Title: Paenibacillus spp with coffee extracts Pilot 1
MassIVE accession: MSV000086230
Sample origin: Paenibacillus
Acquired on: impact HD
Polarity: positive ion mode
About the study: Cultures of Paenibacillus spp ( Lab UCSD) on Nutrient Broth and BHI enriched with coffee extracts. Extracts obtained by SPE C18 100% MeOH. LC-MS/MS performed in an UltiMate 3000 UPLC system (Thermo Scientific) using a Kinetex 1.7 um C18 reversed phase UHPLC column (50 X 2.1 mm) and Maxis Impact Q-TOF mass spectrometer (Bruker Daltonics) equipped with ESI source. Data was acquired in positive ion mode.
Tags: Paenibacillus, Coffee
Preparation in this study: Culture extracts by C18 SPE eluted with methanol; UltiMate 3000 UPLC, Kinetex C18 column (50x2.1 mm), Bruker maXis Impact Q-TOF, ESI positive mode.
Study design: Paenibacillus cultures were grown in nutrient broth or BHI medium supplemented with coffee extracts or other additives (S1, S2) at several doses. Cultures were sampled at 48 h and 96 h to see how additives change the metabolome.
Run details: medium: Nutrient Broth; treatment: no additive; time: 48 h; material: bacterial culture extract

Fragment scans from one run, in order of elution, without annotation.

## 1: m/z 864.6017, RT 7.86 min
780.5629 (31), 813.8860 (24), 835.5807 (437), 836.0811 (301), 836.5840 (111), 837.0841 (33), 842.9029 (47), 843.2357 (64), 843.5736 (60), 843.9056 (35), 862.2490 (225), 862.5839 (318), 862.9184 (273), 864.6014 (999)

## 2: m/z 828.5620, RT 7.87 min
157.1001 (76), 215.1472 (32), 779.5264 (71), 779.8606 (69), 780.1949 (68), 804.2046 (36), 809.2108 (38), 809.5507 (32), 825.5696 (96), 825.8231 (117), 826.0767 (108), 826.3246 (68), 826.5782 (43), 828.5618 (999)

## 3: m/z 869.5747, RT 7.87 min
813.5497 (69), 813.8851 (74), 835.5802 (999), 836.0812 (914), 836.5833 (508), 837.0858 (200), 837.5832 (64), 843.2387 (98), 843.5730 (104), 847.9089 (66), 848.2448 (65), 865.6064 (387), 866.1056 (367), 866.6064 (125)

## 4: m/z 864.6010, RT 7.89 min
780.5632 (23), 813.5494 (22), 813.8859 (28), 835.5803 (266), 836.0804 (210), 836.5824 (71), 842.9009 (34), 843.2358 (46), 843.5759 (44), 843.9080 (29), 862.2494 (260), 862.5846 (360), 862.9185 (268), 864.6016 (999)

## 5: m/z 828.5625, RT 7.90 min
157.0997 (59), 648.4416 (28), 779.5277 (53), 779.8608 (89), 780.1967 (69), 804.5444 (28), 809.5425 (35), 825.5701 (69), 825.8246 (117), 826.0739 (130), 826.3247 (106), 826.5721 (47), 826.8345 (28), 828.5616 (999)

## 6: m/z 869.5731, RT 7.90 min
813.5529 (100), 813.8857 (154), 814.2199 (99), 835.5802 (999), 836.0809 (828), 836.5825 (503), 837.0851 (207), 843.2335 (97), 843.5694 (84), 847.9133 (109), 848.2433 (105), 865.6054 (613), 866.1063 (744), 866.6082 (268)

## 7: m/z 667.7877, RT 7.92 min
519.2587 (26), 647.4338 (67), 647.7660 (80), 648.1057 (831), 648.4408 (672), 648.7736 (369), 649.1100 (178), 649.4436 (63), 649.7803 (17), 664.1813 (18), 664.4417 (37), 666.1106 (22), 667.7877 (999)

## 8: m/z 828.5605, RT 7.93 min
157.1008 (43), 779.5272 (55), 779.8608 (97), 780.1910 (74), 799.5383 (45), 804.5421 (45), 809.2148 (42), 825.5618 (103), 825.8234 (154), 826.0698 (140), 826.3250 (106), 826.5706 (64), 826.8244 (44), 828.5591 (999)

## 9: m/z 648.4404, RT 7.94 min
117.0647 (7), 447.2893 (6), 608.4183 (5), 628.7568 (10), 629.0933 (6), 648.4398 (999)

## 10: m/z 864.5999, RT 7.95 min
157.1004 (18), 813.5529 (13), 813.8848 (22), 814.2181 (19), 825.8204 (11), 835.5792 (67), 836.0806 (44), 836.5790 (18), 842.9023 (11), 843.2332 (14), 862.2494 (185), 862.5817 (280), 862.9162 (234), 864.5990 (999)

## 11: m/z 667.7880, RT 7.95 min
519.2572 (14), 647.4306 (44), 647.7710 (37), 648.1055 (650), 648.4398 (555), 648.7740 (317), 649.1080 (129), 649.4420 (43), 664.4439 (15), 666.1071 (14), 667.7873 (999)

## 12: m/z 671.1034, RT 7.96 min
647.4339 (55), 647.7688 (34), 648.1047 (673), 648.4389 (709), 648.7738 (390), 649.1090 (205), 649.4434 (63), 667.4532 (427), 667.7869 (999), 668.1216 (748), 668.4555 (331), 668.7908 (129), 669.1252 (38)

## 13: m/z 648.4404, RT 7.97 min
117.0647 (6), 389.2441 (6), 409.2626 (5), 628.7552 (6), 648.4401 (999)

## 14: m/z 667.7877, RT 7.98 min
519.2578 (14), 647.4334 (26), 647.7685 (35), 648.1046 (513), 648.4397 (445), 648.7736 (223), 649.1101 (119), 649.4423 (33), 664.4384 (11), 666.1085 (16), 667.7873 (999)

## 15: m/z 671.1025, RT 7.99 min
647.4308 (20), 648.1053 (539), 648.4397 (517), 648.7751 (321), 649.1072 (133), 649.4440 (50), 667.4531 (388), 667.7878 (999), 668.1224 (723), 668.4563 (346), 668.7890 (100), 669.1246 (42)

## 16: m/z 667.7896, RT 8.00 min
519.2557 (10), 647.4354 (11), 647.7693 (17), 648.1071 (372), 648.4408 (321), 648.7759 (174), 649.1097 (94), 649.4467 (26), 649.7765 (9), 666.1133 (11), 666.2064 (10), 667.7890 (999)

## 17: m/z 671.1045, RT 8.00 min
648.1071 (433), 648.4414 (450), 648.7749 (274), 649.1104 (133), 649.4474 (42), 667.4540 (444), 667.7897 (999), 668.1237 (778), 668.4572 (358), 668.7928 (123), 669.1279 (35)

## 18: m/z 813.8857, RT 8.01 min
648.1071 (39), 765.1855 (57), 765.5278 (45), 776.5092 (32), 776.7653 (30), 789.5384 (50), 789.8670 (59), 790.2034 (38), 794.2051 (37), 794.5333 (40), 798.7825 (45), 811.3174 (34), 811.5533 (36), 813.8864 (999)

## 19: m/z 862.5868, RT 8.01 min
157.0998 (122), 215.1474 (40), 794.5866 (64), 795.5787 (40), 813.5496 (87), 813.8846 (140), 814.2177 (97), 814.5581 (51), 840.3289 (43), 858.5994 (57), 859.0991 (109), 859.6030 (77), 860.1117 (40), 862.5851 (999)

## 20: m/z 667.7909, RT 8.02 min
117.0655 (7), 389.2452 (8), 447.2872 (6), 519.2575 (6), 647.4388 (13), 647.7705 (11), 648.1081 (278), 648.4434 (260), 648.7772 (130), 649.1127 (65), 649.4460 (14), 649.7838 (7), 666.2078 (7), 667.7904 (999)

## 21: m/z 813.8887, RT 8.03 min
648.4464 (32), 667.7889 (43), 760.5139 (45), 764.8549 (39), 765.1816 (49), 765.5250 (39), 776.7657 (36), 789.5246 (43), 789.8718 (83), 794.5353 (41), 798.7845 (32), 811.3110 (49), 811.8183 (32), 813.8877 (999)

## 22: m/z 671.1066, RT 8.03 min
648.1082 (315), 648.4431 (306), 648.7775 (187), 649.1108 (79), 649.4457 (32), 667.4552 (401), 667.7904 (999), 668.1254 (755), 668.4594 (351), 668.7936 (134), 669.1293 (41)

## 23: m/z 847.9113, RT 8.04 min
685.4369 (35), 789.5349 (31), 798.8791 (76), 799.2111 (83), 799.5455 (57), 823.8924 (30), 824.2250 (41), 828.2283 (61), 828.5576 (64), 828.8958 (61), 829.2305 (37), 844.2350 (32), 844.5601 (29), 847.9109 (999)

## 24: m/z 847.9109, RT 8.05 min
648.4424 (23), 789.8668 (31), 794.8719 (25), 798.8748 (55), 799.2080 (80), 799.5420 (61), 799.8705 (39), 818.5577 (22), 828.2320 (43), 828.5628 (50), 828.8985 (42), 844.5640 (26), 845.5661 (23), 847.9104 (999)

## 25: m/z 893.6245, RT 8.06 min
832.9003 (59), 833.2344 (51), 833.5668 (46), 833.9024 (42), 847.5784 (63), 847.9102 (79), 848.2478 (48), 864.6033 (490), 865.1036 (355), 865.6078 (142), 867.2575 (59), 867.5911 (55), 867.9246 (46), 893.6243 (999)

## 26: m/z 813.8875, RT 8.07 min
667.4494 (56), 667.7897 (44), 760.5165 (46), 765.1862 (55), 765.5239 (50), 776.5192 (40), 776.7680 (57), 777.0142 (48), 789.5307 (79), 789.8665 (96), 794.2089 (63), 794.5340 (40), 810.5300 (43), 813.8865 (999)

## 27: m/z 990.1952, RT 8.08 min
864.6051 (20), 930.2972 (45), 930.6287 (57), 930.9687 (42), 931.3015 (27), 945.6481 (22), 960.6713 (182), 961.1718 (149), 961.6771 (74), 962.1795 (24), 964.3159 (21), 964.6544 (32), 988.6859 (132), 990.1944 (999)

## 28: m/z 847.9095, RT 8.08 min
789.5338 (31), 789.8706 (28), 794.5483 (23), 798.8738 (52), 799.2126 (87), 799.5504 (63), 799.8746 (29), 802.5388 (27), 823.8933 (29), 828.2272 (41), 828.5560 (46), 828.8882 (23), 844.5490 (24), 847.9113 (999)

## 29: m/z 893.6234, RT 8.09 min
832.8986 (47), 833.2389 (62), 833.5690 (58), 847.5783 (61), 847.9094 (55), 848.2437 (47), 862.5772 (28), 864.6013 (301), 865.1058 (249), 865.6033 (95), 867.2567 (69), 867.5891 (50), 867.9252 (41), 893.6237 (999)

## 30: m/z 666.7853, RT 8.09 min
117.0646 (44), 175.1125 (43), 409.2612 (30), 447.2897 (45), 519.2587 (33), 563.3747 (33), 648.1074 (506), 648.4418 (451), 648.7768 (259), 649.1093 (86), 663.1213 (35), 663.4474 (38), 663.6840 (36), 666.7836 (999)

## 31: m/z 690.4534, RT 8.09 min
648.1076 (55), 648.4405 (56), 666.7831 (152), 667.1176 (163), 667.4551 (970), 667.7894 (999), 668.1240 (572), 668.4585 (263), 668.7919 (83), 686.8027 (269), 687.1366 (635), 687.4703 (476), 687.8047 (230), 688.1371 (79)

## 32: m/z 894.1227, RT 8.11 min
157.0985 (26), 832.8966 (49), 833.2319 (67), 833.5684 (42), 847.5725 (53), 847.9075 (66), 848.2430 (51), 864.5990 (239), 865.1027 (193), 865.6019 (77), 867.2521 (27), 867.5865 (40), 892.6057 (25), 894.1222 (999)

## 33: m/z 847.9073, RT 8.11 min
667.4517 (24), 667.7841 (42), 685.4398 (34), 787.7643 (24), 798.8734 (75), 799.2051 (95), 799.5377 (61), 799.8735 (24), 802.2846 (26), 823.8881 (26), 826.0765 (23), 828.2188 (24), 828.8875 (33), 847.9078 (999)

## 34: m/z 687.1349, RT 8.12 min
666.7827 (72), 667.1138 (96), 667.4533 (939), 667.7882 (823), 668.1220 (455), 668.4567 (204), 668.7872 (72), 683.8022 (20), 685.4365 (999), 687.1348 (943)

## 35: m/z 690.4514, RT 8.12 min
648.4396 (32), 666.7811 (129), 667.1143 (118), 667.4534 (959), 667.7881 (999), 668.1219 (607), 668.4566 (280), 668.7936 (111), 686.8019 (340), 687.1357 (871), 687.4688 (669), 687.8027 (279), 688.1377 (140), 688.4693 (55)

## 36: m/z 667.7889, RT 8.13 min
117.0640 (9), 438.2812 (5), 447.2866 (5), 467.3047 (5), 648.1047 (25), 648.4409 (21), 648.7752 (14), 667.7880 (999)

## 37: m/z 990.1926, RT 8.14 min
930.2950 (29), 930.6306 (60), 930.9650 (49), 931.2971 (24), 931.6385 (15), 944.9702 (13), 945.3001 (12), 960.6693 (43), 961.1727 (36), 961.6718 (13), 964.6549 (24), 964.9841 (18), 988.6850 (89), 990.1920 (999)

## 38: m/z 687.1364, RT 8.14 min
666.7844 (53), 667.1171 (63), 667.4532 (811), 667.7880 (724), 668.1215 (355), 668.4563 (167), 668.7904 (58), 685.4364 (647), 687.1355 (999)

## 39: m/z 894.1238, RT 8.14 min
832.8971 (46), 833.2305 (59), 833.5690 (47), 833.9023 (30), 847.5742 (31), 847.9034 (40), 848.2435 (30), 864.6001 (97), 865.1030 (81), 865.6033 (37), 867.2540 (28), 867.5887 (40), 867.9246 (34), 894.1235 (999)

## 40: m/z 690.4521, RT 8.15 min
666.7810 (66), 667.1160 (73), 667.4539 (897), 667.7878 (928), 668.1217 (562), 668.4563 (278), 668.7894 (87), 669.1267 (29), 686.7999 (364), 687.1357 (999), 687.4689 (761), 687.8052 (384), 688.1381 (135), 688.4703 (57)

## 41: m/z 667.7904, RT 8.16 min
175.1125 (5), 447.2894 (7), 648.1049 (10), 648.4436 (11), 648.7799 (8), 667.7900 (999)

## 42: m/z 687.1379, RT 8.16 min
666.7819 (29), 667.1151 (38), 667.4548 (718), 667.7900 (637), 668.1228 (337), 668.4586 (146), 668.7944 (40), 669.1268 (15), 685.4386 (649), 687.1368 (999)

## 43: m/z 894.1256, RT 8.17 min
157.1004 (20), 832.9016 (38), 833.2343 (51), 833.5665 (46), 833.9026 (23), 847.5771 (23), 847.9131 (25), 848.2462 (19), 864.6031 (41), 865.1086 (19), 867.2541 (15), 867.5938 (39), 867.9300 (32), 894.1254 (999)

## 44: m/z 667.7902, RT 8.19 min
117.0642 (7), 389.2453 (7), 438.2817 (5), 447.2874 (6), 648.1066 (6), 648.4397 (6), 667.7900 (999)

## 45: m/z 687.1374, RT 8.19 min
666.7878 (20), 667.1139 (26), 667.4548 (586), 667.7894 (494), 668.1234 (292), 668.4588 (131), 668.7941 (39), 685.4388 (641), 687.1374 (999)

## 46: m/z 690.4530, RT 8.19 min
666.7825 (27), 667.1173 (27), 667.4551 (618), 667.7892 (642), 668.1235 (378), 668.4578 (194), 668.7930 (68), 686.8018 (378), 687.1367 (999), 687.4705 (782), 687.8055 (348), 688.1407 (127), 688.4708 (45)

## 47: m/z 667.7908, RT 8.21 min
117.0647 (5), 389.2439 (5), 409.2623 (5), 667.7905 (999)

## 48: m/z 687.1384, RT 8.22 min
667.4560 (380), 667.7892 (323), 668.1245 (176), 668.4583 (76), 668.7940 (26), 685.4388 (999), 687.1375 (862)

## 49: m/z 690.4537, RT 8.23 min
667.4557 (464), 667.7896 (484), 668.1247 (310), 668.4598 (149), 668.7934 (61), 686.4502 (29), 686.8029 (397), 687.1373 (999), 687.4706 (800), 687.8072 (353), 688.1411 (137), 688.4681 (52)

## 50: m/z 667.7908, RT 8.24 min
175.1138 (5), 380.2397 (6), 438.2824 (5), 447.2910 (6), 467.3055 (6), 505.3326 (5), 667.7899 (999)

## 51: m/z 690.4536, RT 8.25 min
667.4548 (373), 667.7901 (374), 668.1246 (219), 668.4596 (102), 668.7916 (38), 686.4452 (44), 686.8026 (341), 687.1376 (999), 687.4689 (810), 687.8064 (347), 688.1396 (128), 688.4591 (61)

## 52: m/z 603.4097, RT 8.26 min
157.1033 (11), 172.9618 (9), 176.0471 (11), 186.9754 (15), 240.9543 (8), 295.1751 (7), 429.2786 (9), 487.3179 (10), 519.2603 (86), 520.2654 (35), 589.7203 (8), 590.0558 (10), 601.5363 (15), 603.4084 (999)

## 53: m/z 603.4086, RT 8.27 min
90.9470 (10), 104.9628 (9), 172.9620 (14), 254.9754 (10), 519.2598 (104), 520.2602 (19), 589.3813 (12), 600.0803 (12), 601.4045 (7), 601.5203 (9), 603.4066 (999)

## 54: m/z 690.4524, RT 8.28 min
667.4547 (242), 667.7892 (252), 668.1236 (151), 668.4589 (71), 668.7907 (30), 686.4418 (50), 686.8024 (374), 687.1365 (999), 687.4674 (899), 687.8062 (342), 688.1400 (127), 688.4527 (66)

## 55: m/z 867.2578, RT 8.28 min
813.8892 (34), 818.2239 (57), 818.5593 (65), 825.8274 (40), 847.5767 (35), 847.9069 (67), 848.2421 (42), 851.3386 (33), 854.8450 (34), 855.3448 (44), 864.6025 (111), 865.1073 (88), 865.6083 (159), 867.2579 (999)

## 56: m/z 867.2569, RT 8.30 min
809.5480 (37), 813.8840 (34), 818.2212 (58), 818.5591 (64), 818.8926 (44), 819.2205 (36), 847.5705 (64), 847.9066 (56), 851.3344 (34), 855.0943 (32), 864.5970 (95), 865.1010 (119), 865.6064 (158), 867.2565 (999)

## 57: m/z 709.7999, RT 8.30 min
663.4537 (121), 667.4551 (154), 667.7900 (123), 686.1312 (166), 686.4653 (154), 686.8014 (981), 687.1365 (999), 687.4708 (692), 687.8050 (291), 688.1382 (125), 706.1481 (318), 706.4831 (622), 706.8194 (450), 707.1516 (203)

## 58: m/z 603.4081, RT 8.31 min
157.1021 (18), 172.9559 (15), 176.9922 (12), 186.9775 (16), 214.9540 (11), 254.9682 (11), 429.2780 (14), 519.2585 (123), 520.2677 (38), 564.9902 (11), 600.0780 (25), 601.5630 (24), 603.4070 (999)

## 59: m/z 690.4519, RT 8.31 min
667.4542 (135), 667.7885 (134), 668.1240 (77), 668.4570 (43), 686.4429 (51), 686.8022 (401), 687.1366 (999), 687.4669 (872), 687.8060 (381), 688.1400 (140), 688.4592 (72)

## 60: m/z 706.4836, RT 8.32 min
551.3276 (91), 607.3902 (97), 663.4496 (91), 686.1299 (149), 686.4647 (153), 686.8013 (999), 687.1362 (944), 687.4717 (506), 687.8062 (233), 688.1384 (68), 703.4653 (64), 703.7193 (61), 703.9734 (71), 706.4838 (849)

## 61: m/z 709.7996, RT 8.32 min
607.3901 (84), 663.4575 (93), 686.1279 (123), 686.4649 (131), 686.8010 (899), 687.1357 (999), 687.4710 (623), 687.8050 (292), 688.1395 (112), 706.1491 (437), 706.4837 (763), 706.8188 (600), 707.1529 (265), 707.4819 (152)

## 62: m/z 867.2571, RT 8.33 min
686.7960 (43), 818.2214 (42), 818.5568 (96), 818.8885 (61), 825.8147 (34), 826.0775 (45), 843.2354 (29), 847.9066 (41), 854.8419 (34), 855.0972 (29), 864.5939 (72), 865.1019 (55), 865.6053 (142), 867.2552 (999)

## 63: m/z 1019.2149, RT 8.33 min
117.0640 (18), 175.1134 (14), 964.3224 (29), 964.6543 (45), 964.9897 (38), 965.3226 (24), 989.6927 (83), 990.1908 (90), 990.6979 (38), 998.3504 (15), 998.6797 (22), 999.0097 (20), 1017.7014 (115), 1019.2137 (999)

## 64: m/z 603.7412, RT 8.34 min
104.9628 (22), 172.9588 (32), 186.9759 (43), 240.9507 (21), 519.2549 (225), 520.2596 (79), 589.7220 (21), 603.7415 (999)

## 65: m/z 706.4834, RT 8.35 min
551.3256 (68), 607.3891 (75), 663.4553 (60), 686.1282 (80), 686.4635 (92), 686.8004 (897), 687.1352 (737), 687.4695 (438), 687.8046 (219), 688.1398 (68), 703.7130 (48), 703.9650 (54), 704.2133 (39), 706.4835 (999)

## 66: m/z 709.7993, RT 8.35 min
607.3917 (89), 686.1310 (111), 686.4625 (92), 686.8005 (934), 687.1356 (999), 687.4705 (630), 687.8046 (295), 688.1402 (117), 706.1486 (516), 706.4835 (983), 706.8180 (692), 707.1516 (328), 707.2214 (67), 707.4836 (197)

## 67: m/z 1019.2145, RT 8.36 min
117.0640 (15), 901.2682 (12), 964.3124 (17), 964.6511 (28), 964.9886 (28), 965.3243 (17), 989.6946 (40), 990.1899 (32), 990.6936 (25), 998.3406 (13), 998.6747 (19), 999.0146 (14), 1017.7025 (87), 1019.2123 (999)

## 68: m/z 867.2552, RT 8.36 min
685.4370 (64), 818.2177 (34), 818.5554 (72), 818.8915 (57), 819.2235 (49), 825.8172 (42), 826.0646 (37), 827.8057 (30), 855.0910 (42), 864.3282 (40), 864.5929 (49), 865.0980 (58), 865.6020 (188), 867.2546 (999)

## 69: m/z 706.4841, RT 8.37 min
495.2607 (37), 551.3268 (47), 607.3915 (60), 663.4555 (60), 686.1289 (45), 686.4656 (52), 686.8010 (635), 687.1368 (600), 687.4708 (359), 687.8040 (151), 688.1399 (66), 688.4724 (26), 703.7143 (29), 706.4840 (999)

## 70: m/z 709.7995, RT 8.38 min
551.3253 (64), 607.3913 (69), 663.4520 (68), 686.4652 (62), 686.8019 (828), 687.1369 (799), 687.4705 (513), 687.8035 (235), 688.1387 (84), 706.1486 (539), 706.4841 (999), 706.8173 (737), 707.1516 (336), 707.4825 (174)

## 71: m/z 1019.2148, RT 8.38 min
117.0650 (16), 901.2778 (14), 935.3049 (19), 949.9719 (16), 964.3233 (13), 964.6497 (25), 964.9871 (16), 965.3182 (16), 989.6888 (26), 990.1992 (22), 998.6683 (17), 999.0151 (14), 1017.7015 (73), 1019.2133 (999)

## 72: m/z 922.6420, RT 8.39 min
866.9196 (68), 867.2570 (87), 867.5902 (67), 867.9247 (39), 893.6242 (38), 900.9438 (72), 901.2800 (112), 901.6106 (116), 901.9463 (63), 919.6360 (47), 920.2985 (73), 920.6267 (120), 920.9609 (105), 922.6425 (999)

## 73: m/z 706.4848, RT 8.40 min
495.2618 (29), 551.3309 (39), 607.3906 (42), 663.4517 (48), 686.1276 (38), 686.4599 (38), 686.8021 (567), 687.1360 (500), 687.4707 (304), 687.8056 (137), 688.1400 (49), 703.7192 (22), 703.9658 (25), 706.4835 (999)

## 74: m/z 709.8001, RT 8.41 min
551.3258 (45), 607.3921 (68), 663.4586 (60), 686.8019 (605), 687.1365 (677), 687.4712 (432), 687.8052 (183), 688.1406 (65), 706.1503 (499), 706.4846 (999), 706.8191 (774), 707.1519 (334), 707.2206 (48), 707.4842 (160)

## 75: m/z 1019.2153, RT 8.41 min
117.0631 (11), 175.1114 (13), 900.9469 (12), 901.2827 (11), 935.3080 (11), 950.3063 (12), 964.3132 (14), 964.6451 (16), 964.9844 (11), 990.1945 (12), 998.3466 (10), 999.0042 (15), 1017.7057 (49), 1019.2142 (999)

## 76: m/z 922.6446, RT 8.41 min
866.9207 (46), 867.2509 (57), 867.5916 (53), 899.9649 (38), 900.9462 (86), 901.2817 (91), 901.6151 (98), 901.9491 (48), 919.3038 (43), 919.6394 (37), 920.2896 (75), 920.6289 (80), 920.9620 (86), 922.6438 (999)

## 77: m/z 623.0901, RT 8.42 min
157.1001 (17), 215.1463 (11), 254.9669 (19), 371.2373 (9), 391.2556 (9), 429.2744 (10), 539.9995 (15), 558.0130 (9), 608.7393 (13), 609.4044 (10), 620.4103 (13), 621.4109 (22), 623.0891 (999)

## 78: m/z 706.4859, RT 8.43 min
495.2647 (15), 551.3283 (40), 552.3323 (14), 607.3902 (34), 608.3971 (16), 663.4571 (37), 664.4557 (13), 686.4620 (18), 686.8034 (466), 687.1372 (448), 687.4730 (269), 687.8044 (130), 688.1433 (45), 706.4855 (999)

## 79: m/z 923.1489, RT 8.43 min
866.9214 (43), 867.2573 (61), 867.5929 (37), 900.9496 (67), 901.2815 (90), 901.6168 (80), 901.9548 (40), 919.6463 (44), 920.2949 (90), 920.6297 (102), 920.9641 (91), 921.2925 (48), 921.6274 (37), 923.1461 (999)

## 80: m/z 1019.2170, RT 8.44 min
117.0646 (19), 175.1138 (13), 922.6414 (9), 923.1519 (9), 934.9702 (10), 935.2971 (17), 935.9708 (10), 964.3187 (9), 964.6595 (12), 964.9805 (14), 998.6822 (13), 999.0165 (12), 1017.7063 (28), 1019.2156 (999)

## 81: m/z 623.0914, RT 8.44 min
99.0539 (14), 104.9643 (10), 157.0992 (13), 186.9744 (10), 295.1738 (11), 400.2568 (12), 429.2750 (10), 455.9857 (13), 477.9829 (11), 540.0094 (16), 558.0179 (9), 620.4495 (10), 621.4214 (35), 623.0890 (999)

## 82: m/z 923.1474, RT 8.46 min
685.4380 (32), 867.2556 (43), 867.5905 (37), 900.9467 (63), 901.2779 (79), 901.6154 (75), 901.9525 (50), 919.6409 (32), 920.2961 (84), 920.6277 (128), 920.9629 (99), 921.2935 (50), 921.6293 (32), 923.1453 (999)

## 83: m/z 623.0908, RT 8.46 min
99.0499 (9), 104.9656 (10), 157.1015 (16), 172.9579 (10), 254.9709 (13), 316.9907 (9), 429.2817 (11), 477.9921 (12), 540.0043 (18), 541.0075 (12), 609.0805 (10), 612.4163 (8), 621.4211 (16), 623.0900 (999)

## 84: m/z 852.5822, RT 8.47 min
685.4384 (716), 686.4417 (392), 686.8007 (67), 687.1356 (112), 687.4503 (99), 803.8832 (71), 828.2281 (47), 828.5629 (44), 828.8998 (49), 840.0822 (78), 840.3270 (87), 840.5818 (85), 840.8326 (62), 852.5797 (999)

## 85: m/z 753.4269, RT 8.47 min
88.0813 (43), 685.4382 (999), 686.4421 (466), 686.8026 (62), 687.1375 (85), 687.4518 (124), 706.1508 (163), 706.4833 (161), 706.8187 (117), 749.8454 (48), 750.1795 (174), 750.5123 (189), 750.8453 (141), 751.1825 (76)

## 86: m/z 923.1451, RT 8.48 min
685.4401 (30), 867.2532 (29), 900.9423 (51), 901.2777 (81), 901.6141 (66), 901.9428 (43), 919.3062 (29), 919.6343 (31), 920.2943 (88), 920.6252 (122), 920.9627 (100), 921.2927 (62), 921.6321 (35), 923.1453 (999)

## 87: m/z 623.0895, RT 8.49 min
99.0491 (7), 157.1002 (20), 172.9600 (23), 240.9526 (11), 477.9909 (9), 487.3117 (8), 539.9996 (16), 558.0210 (8), 608.7432 (7), 619.4262 (7), 619.7551 (8), 620.3984 (8), 621.4264 (17), 623.0878 (999)

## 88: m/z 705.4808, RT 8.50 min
495.2648 (34), 551.3248 (52), 607.3879 (69), 663.4547 (67), 686.8007 (936), 687.1357 (999), 687.4694 (502), 687.8022 (248), 688.1396 (46), 701.8075 (116), 702.1456 (107), 702.4787 (58), 702.8145 (35), 705.4771 (688)

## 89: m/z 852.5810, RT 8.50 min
685.4382 (644), 686.4372 (302), 686.8032 (57), 687.1390 (83), 687.4459 (86), 706.4849 (60), 803.8815 (70), 817.0402 (41), 828.5643 (65), 828.8973 (57), 840.0870 (55), 840.3264 (80), 840.5784 (74), 852.5789 (999)

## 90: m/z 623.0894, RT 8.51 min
104.9648 (8), 157.1005 (21), 172.9594 (18), 240.9498 (8), 539.9988 (18), 558.0122 (15), 559.5156 (7), 608.7408 (7), 619.4147 (10), 620.4063 (9), 621.4248 (35), 623.0879 (999)

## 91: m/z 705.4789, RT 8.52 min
389.2442 (29), 447.2877 (33), 551.3267 (27), 607.3911 (43), 663.4509 (57), 686.7999 (885), 687.1350 (999), 687.4692 (499), 687.8045 (192), 688.1364 (47), 701.8121 (68), 702.1441 (83), 702.4774 (57), 705.4758 (818)
